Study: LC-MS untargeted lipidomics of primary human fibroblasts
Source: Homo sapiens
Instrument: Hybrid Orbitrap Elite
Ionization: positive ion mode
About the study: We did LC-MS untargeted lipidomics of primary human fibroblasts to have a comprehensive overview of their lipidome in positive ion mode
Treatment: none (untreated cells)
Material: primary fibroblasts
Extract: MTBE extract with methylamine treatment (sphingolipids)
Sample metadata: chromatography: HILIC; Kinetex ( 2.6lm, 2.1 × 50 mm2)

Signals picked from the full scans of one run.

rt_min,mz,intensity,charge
6.97,511.374,5.4e3,-
6.97,1503.274,4.8e3,-
6.97,338.217,4.4e3,-
6.97,838.787,3.5e3,-
6.97,600.410,2.4e3,-
6.99,378.358,8.1e3,-
6.99,448.290,6.2e3,-
6.99,368.243,5.7e3,-
6.99,570.399,4.9e3,-
6.99,402.285,4.6e3,-
6.99,314.233,4.3e3,-
6.99,554.441,4.0e3,-
6.99,249.170,3.5e3,-
7.00,422.290,1.5e4,-
7.00,287.078,1.1e4,-
7.00,280.264,8.1e3,-
7.00,225.196,7.8e3,-
7.00,399.322,5.6e3,-
7.00,540.389,5.4e3,-
7.00,554.405,5.2e3,-
7.00,1020.989,5.1e3,-
7.00,308.207,4.5e3,-
7.00,314.269,4.0e3,-
7.01,214.040,1.1e4,-
7.01,246.185,6.6e3,-
7.01,261.131,5.2e3,-
7.01,303.178,3.9e3,-
7.03,628.441,5.6e3,-
7.03,319.266,5.1e3,-
7.03,385.306,4.8e3,-
7.03,526.373,4.6e3,-
7.03,281.196,4.5e3,-
7.04,663.454,1.6e4,-
7.04,360.170,9.4e3,-
7.04,636.592,6.3e3,-
7.04,389.269,6.2e3,-
7.04,542.368,5.4e3,-
7.04,400.350,4.7e3,-
7.04,332.280,4.6e3,-
7.04,220.170,4.3e3,-
7.04,421.226,3.4e3,-
7.05,372.066,1.2e4,-
7.05,400.097,7.3e3,-
7.05,442.400,5.4e3,-
7.05,598.430,5.4e3,-
7.05,238.202,4.9e3,-
7.05,236.165,4.8e3,-
7.05,443.356,4.1e3,-
7.05,426.306,3.8e3,-
7.07,366.264,8.3e3,-
7.07,388.306,7.5e3,-
7.07,493.408,5.7e3,-
7.07,305.248,5.0e3,-
7.07,388.269,4.8e3,-
7.07,341.159,4.7e3,-
7.07,513.837,4.2e3,-
7.08,262.074,1.1e4,-
7.08,427.317,5.1e3,-
7.08,356.316,4.5e3,-
7.08,252.997,4.1e3,-
7.08,325.145,3.5e3,-
7.10,374.290,6.9e3,-
7.10,335.279,5.4e3,-
7.10,270.279,5.1e3,-
7.10,374.254,4.3e3,-
7.10,586.431,3.8e3,-
7.11,235.154,7.6e3,-
7.11,478.352,5.4e3,-
7.12,413.337,4.4e3,-
7.12,442.316,4.2e3,-
7.12,408.332,2.9e3,-
7.14,268.212,9.2e3,-
7.14,682.487,6.0e3,-
7.14,256.176,4.9e3,-
7.14,471.343,4.9e3,-
7.14,411.310,3.7e3,-
7.15,751.562,7.0e3,-
7.15,388.079,6.2e3,-
7.15,582.436,5.9e3,-
7.15,451.361,5.4e3,-
7.15,595.588,4.6e3,-
7.15,614.426,4.5e3,-
7.15,612.410,4.4e3,-
7.16,539.405,6.1e3,-
7.16,496.421,5.7e3,-
7.18,427.378,7.9e3,-
7.18,538.538,6.5e3,-
7.18,1146.335,5.3e3,-
7.18,400.218,4.7e3,-
7.18,299.890,4.2e3,-
7.19,373.220,1.9e4,-
7.19,317.194,1.6e4,-
7.19,463.316,1.4e4,-
7.19,359.204,1.4e4,-
7.19,416.233,1.3e4,-
7.19,723.513,1.1e4,-
7.19,792.605,8.4e3,-
7.19,329.194,6.5e3,-
7.19,443.348,5.9e3,-
7.19,330.009,5.6e3,-
